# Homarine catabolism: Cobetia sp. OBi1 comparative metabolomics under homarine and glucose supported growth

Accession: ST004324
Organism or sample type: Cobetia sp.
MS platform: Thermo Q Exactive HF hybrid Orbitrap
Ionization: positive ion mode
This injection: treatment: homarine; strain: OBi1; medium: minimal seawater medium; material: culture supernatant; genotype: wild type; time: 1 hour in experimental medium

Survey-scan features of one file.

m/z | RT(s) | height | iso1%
214.090 | 5 | 6.9e7 | 11
231.117 | 5 | 6.2e6 | -
158.027 | 5 | 5.7e6 | -
141.001 | 5 | 2.4e6 | -
74.097 | 6 | 1.4e8 | 4
111.092 | 6 | 6.0e7 | 6
113.108 | 6 | 3.7e7 | -
139.123 | 6 | 2.8e7 | -
72.082 | 6 | 2.7e7 | 4
88.076 | 6 | 1.3e7 | 4
123.041 | 6 | 1.0e7 | 4
96.081 | 6 | 8.6e6 | -
100.113 | 6 | 6.3e6 | -
116.107 | 6 | 5.9e6 | -
114.092 | 6 | 5.4e6 | -
132.102 | 6 | 5.1e6 | -
98.097 | 6 | 4.8e6 | -
112.076 | 6 | 3.3e6 | 7
102.128 | 6 | 3.1e6 | -
70.066 | 6 | 2.5e6 | -
97.077 | 6 | 2.0e6 | -
97.992 | 6 | 1.4e6 | -
130.087 | 6 | 1.3e6 | -
141.051 | 6 | 1.2e6 | 13
124.042 | 6 | 1.1e6 | -
131.118 | 6 | 1.1e6 | -
86.061 | 6 | 8.2e5 | -
143.040 | 6 | 6.3e5 | -
166.046 | 6 | 6.2e5 | -
142.123 | 6 | 5.9e5 | -
144.139 | 6 | 5.7e5 | -
94.066 | 6 | 5.1e5 | -
125.108 | 6 | 4.7e5 | -
90.092 | 6 | 4.2e5 | -
86.097 | 6 | 2.9e5 | -
145.097 | 6 | 2.3e5 | -
164.067 | 7 | 2.6e6 | 8
87.092 | 7 | 1.8e6 | -
259.148 | 7 | 1.4e6 | 13
391.285 | 7 | 9.8e5 | 25
85.077 | 7 | 8.6e5 | -
94.046 | 7 | 8.0e5 | -
324.077 | 7 | 4.2e5 | -
99.092 | 7 | 3.5e5 | -
397.167 | 7 | 2.5e5 | -
89.108 | 8 | 2.8e5 | -
383.400 | 9 | 4.8e5 | 24
339.265 | 9 | 5.1e5 | 20
284.197 | 9 | 4.3e5 | 19
194.085 | 9 | 3.9e5 | -
520.356 | 9 | 2.8e5 | 32
296.046 | 10 | 3.5e6 | 4
284.164 | 10 | 1.3e6 | 13
297.160 | 10 | 8.2e5 | 11
341.104 | 10 | 5.9e5 | -
269.035 | 10 | 3.4e5 | -
93.022 | 10 | 2.8e5 | -
309.041 | 20 | 6.2e5 | -
114.092 | 26 | 3.1e5 | -
131.118 | 33 | 2.1e5 | -
96.081 | 51 | 2.4e5 | -
75.101 | 60 | 2.3e5 | -
261.088 | 76 | 7.4e5 | -
277.062 | 77 | 2.9e5 | -
367.095 | 81 | 7.7e5 | -
356.132 | 88 | 1.1e6 | 22
370.148 | 88 | 2.1e5 | 27
328.101 | 91 | 1.8e7 | 19
460.270 | 91 | 4.3e5 | 29
386.154 | 91 | 3.8e5 | 23
342.117 | 91 | 2.5e5 | 29
292.100 | 93 | 4.4e5 | 16
328.223 | 93 | 3.6e5 | 16
473.265 | 93 | 3.3e5 | 31
415.212 | 93 | 3.1e5 | 25
233.118 | 93 | 2.8e5 | 14
328.191 | 93 | 1.3e6 | 23
237.128 | 93 | 7.7e5 | 22
432.239 | 93 | 4.5e5 | 30
265.123 | 93 | 4.3e5 | 26
283.133 | 93 | 4.3e5 | 19
314.085 | 93 | 3.5e5 | 25
227.103 | 93 | 3.0e5 | 15
422.143 | 93 | 2.7e5 | 25
342.170 | 94 | 3.2e5 | 24
219.102 | 94 | 2.4e5 | -
255.102 | 96 | 1.7e6 | 16
269.154 | 96 | 7.5e5 | 20
115.123 | 96 | 3.4e5 | -
314.212 | 96 | 3.3e5 | 21
322.052 | 96 | 2.5e5 | -
300.069 | 97 | 8.9e7 | 18
358.122 | 97 | 2.0e6 | 19
237.091 | 97 | 2.0e6 | 17
316.064 | 97 | 4.3e5 | -
322.238 | 97 | 3.4e5 | -
344.096 | 97 | 2.7e5 | -
322.202 | 97 | 2.1e5 | -
308.186 | 98 | 2.2e5 | 31
294.207 | 99 | 4.4e5 | -
163.076 | 99 | 3.0e5 | -
259.148 | 99 | 2.8e5 | 26
301.163 | 99 | 2.5e5 | -
239.128 | 99 | 2.5e5 | -
308.222 | 100 | 5.4e5 | -
309.227 | 100 | 5.3e5 | -
199.181 | 100 | 4.1e5 | -
278.212 | 100 | 2.6e5 | -
294.170 | 100 | 2.4e5 | 32
209.096 | 101 | 5.4e5 | 15
314.175 | 101 | 3.4e5 | 21
228.069 | 101 | 3.0e5 | -
228.196 | 101 | 2.5e5 | -
292.191 | 101 | 2.4e5 | -
207.160 | 101 | 2.2e5 | -
225.196 | 102 | 3.0e5 | -
241.086 | 102 | 2.6e5 | -
269.117 | 102 | 2.4e5 | -
251.107 | 102 | 2.3e5 | -
310.238 | 102 | 2.2e5 | -
264.069 | 103 | 3.3e6 | 13
251.186 | 103 | 1.5e6 | 15
232.170 | 103 | 7.4e5 | 16
163.133 | 104 | 7.6e5 | 8
280.191 | 104 | 2.7e5 | -
262.181 | 104 | 2.2e5 | -
342.080 | 105 | 7.1e5 | 19
149.060 | 105 | 3.4e5 | -
213.160 | 105 | 2.2e5 | -
214.180 | 106 | 4.4e5 | 13
237.170 | 106 | 2.1e5 | -
171.149 | 107 | 1.5e6 | 11
218.154 | 107 | 2.2e5 | -
196.170 | 108 | 2.6e6 | 13
198.186 | 108 | 4.8e5 | 12
204.139 | 109 | 3.9e5 | -
194.154 | 110 | 4.6e5 | 14
193.144 | 111 | 5.4e5 | -
210.170 | 111 | 2.2e5 | -
184.170 | 112 | 1.1e7 | 12
156.139 | 112 | 9.7e5 | 10
388.255 | 112 | 4.0e5 | 16
187.076 | 112 | 2.6e5 | -
223.154 | 112 | 2.6e5 | -
182.154 | 113 | 1.1e6 | 10
215.053 | 113 | 6.4e5 | 15
344.228 | 115 | 5.3e5 | 15
188.107 | 115 | 3.1e5 | -
173.060 | 116 | 1.3e6 | 12
200.165 | 116 | 4.7e5 | 12
229.032 | 116 | 3.8e5 | -
180.139 | 116 | 2.2e5 | -
166.087 | 117 | 2.0e6 | 9
212.165 | 117 | 2.4e5 | -
302.196 | 118 | 7.1e6 | 15
300.202 | 118 | 5.8e5 | 12
316.064 | 118 | 5.2e5 | 20
283.175 | 118 | 3.2e5 | -
464.079 | 118 | 5.5e6 | 30
477.074 | 118 | 1.0e6 | 34
235.075 | 118 | 2.6e5 | -
452.116 | 118 | 2.5e5 | -
218.049 | 118 | 2.4e5 | -
492.110 | 118 | 2.2e5 | 44
419.021 | 119 | 1.5e7 | 27
417.026 | 119 | 7.9e5 | 19
462.084 | 119 | 3.0e5 | 25
435.090 | 119 | 3.0e5 | -
317.128 | 119 | 2.8e5 | 18
192.160 | 120 | 4.1e5 | -
231.048 | 120 | 2.2e5 | -
239.149 | 122 | 1.4e6 | 11
256.176 | 122 | 5.7e5 | 10
709.152 | 122 | 3.0e5 | -
100.076 | 124 | 1.5e6 | 5
138.092 | 124 | 4.9e5 | -
273.058 | 125 | 1.3e6 | 14
117.103 | 125 | 3.0e5 | -
426.014 | 126 | 6.5e5 | 21
80.050 | 126 | 2.5e5 | -
385.984 | 126 | 2.2e5 | 22
353.124 | 126 | 2.2e5 | -
160.076 | 127 | 9.8e5 | 11
471.072 | 127 | 2.8e5 | 25
114.092 | 128 | 1.1e7 | 7
195.123 | 128 | 4.3e6 | 9
212.150 | 128 | 8.0e5 | 9
198.055 | 128 | 2.2e5 | -
240.181 | 128 | 2.2e5 | -
183.150 | 129 | 6.0e5 | -
198.149 | 129 | 5.4e5 | 11
177.055 | 129 | 3.1e5 | -
226.050 | 130 | 2.6e5 | -
190.050 | 131 | 6.7e5 | 14
208.155 | 131 | 4.2e5 | -
200.071 | 132 | 1.1e6 | 14
214.050 | 132 | 1.0e6 | -
173.071 | 132 | 9.4e5 | 12
257.027 | 132 | 9.1e5 | 14
132.102 | 132 | 6.0e5 | -
